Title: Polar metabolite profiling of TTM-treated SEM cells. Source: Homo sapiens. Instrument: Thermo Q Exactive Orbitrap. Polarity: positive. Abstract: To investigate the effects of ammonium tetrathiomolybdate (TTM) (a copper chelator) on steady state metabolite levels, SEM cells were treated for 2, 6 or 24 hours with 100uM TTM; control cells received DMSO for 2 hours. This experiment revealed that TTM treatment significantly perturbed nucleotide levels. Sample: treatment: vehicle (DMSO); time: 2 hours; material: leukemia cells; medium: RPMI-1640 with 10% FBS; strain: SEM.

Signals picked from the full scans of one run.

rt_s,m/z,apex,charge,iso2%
252,191.082,4.4e5,-,-
252,202.108,2.8e5,-,-
252,277.201,1.3e5,-,-
252,123.081,8.7e4,-,-
254,200.056,9.1e5,1,-
254,122.060,5.4e5,-,-
254,246.117,1.7e5,-,-
254,329.143,1.3e5,-,-
254,84.064,1.1e5,-,-
254,136.040,1.1e5,-,-
254,130.087,1.0e5,-,-
255,224.056,7.1e5,-,-
255,442.038,5.3e5,-,-
255,241.155,4.9e5,-,-
255,174.096,3.9e5,-,-
255,158.191,3.7e5,-,-
255,184.097,2.1e5,-,-
255,247.101,1.3e5,-,-
255,154.070,1.1e5,-,-
255,176.071,1.0e5,-,-
255,261.108,9.3e4,-,-
256,205.065,1.2e5,-,-
256,74.060,1.1e5,-,-
257,310.129,2.4e5,-,-
257,100.076,1.3e5,-,-
258,129.105,4.4e5,-,-
258,229.155,1.7e5,-,-
258,295.093,9.2e4,-,-
259,328.140,5.2e5,-,-
259,813.621,1.0e5,-,-
259,245.096,1.0e5,-,-
261,242.114,9.8e4,-,-
262,182.045,3.3e5,-,-
262,814.976,1.6e5,-,-
262,108.068,1.0e5,-,-
263,331.003,1.2e5,-,-
263,413.945,1.0e5,-,-
263,296.077,1.0e5,-,-
263,136.040,8.7e4,-,-
264,163.080,1.5e5,-,-
265,117.066,1.8e5,-,-
265,202.085,1.8e5,-,-
266,414.030,7.1e5,-,-
266,136.063,1.5e5,-,-
266,227.084,1.5e5,-,-
266,326.088,1.3e5,-,-
266,156.150,1.1e5,-,-
266,293.196,1.0e5,-,-
266,198.113,1.0e5,-,-
266,227.139,9.1e4,-,-
267,124.087,5.0e5,-,-
267,108.045,1.7e5,-,-
269,221.092,7.9e5,-,-
269,201.078,1.8e5,-,-
269,90.055,9.0e4,-,-
270,186.088,5.3e5,-,-
270,203.092,2.2e5,-,-
270,201.059,9.5e4,-,-
271,102.092,8.7e4,-,-
272,178.118,8.8e4,-,-
272,355.064,8.6e4,-,-
273,417.998,2.1e5,-,-
273,413.962,1.8e5,-,-
273,400.244,9.7e4,-,-
274,103.054,2.2e5,-,-
274,206.045,1.6e5,-,-
274,277.201,1.1e5,-,-
274,188.111,1.1e5,-,-
274,101.071,1.1e5,-,-
274,90.092,1.0e5,-,-
274,123.092,9.8e4,-,-
274,168.158,8.7e4,-,-
275,128.102,6.5e5,-,-
275,152.108,1.5e5,-,-
275,199.117,1.1e5,-,-
275,251.047,1.1e5,-,-
275,190.087,9.8e4,-,-
275,246.170,9.1e4,-,-
277,111.081,5.2e5,-,-
277,211.089,8.9e4,-,-
278,144.982,8.2e5,-,-
280,89.997,8.4e5,-,-
280,89.996,6.9e5,-,-
280,90.109,2.6e5,-,-
280,418.010,2.5e5,-,-
280,103.501,1.9e5,-,-
280,90.107,1.8e5,-,-
280,158.090,1.5e5,-,-
280,90.217,1.2e5,-,-
280,830.907,9.5e4,-,-
281,380.965,2.2e5,-,-
281,415.974,1.1e5,-,-
282,414.044,3.4e5,-,-
282,414.052,1.9e5,-,-
284,150.027,8.7e4,-,-
286,190.050,1.4e5,-,-
287,396.981,2.6e5,-,-
287,152.082,2.3e5,-,-
287,413.962,1.8e5,-,-
287,205.086,1.1e5,-,-
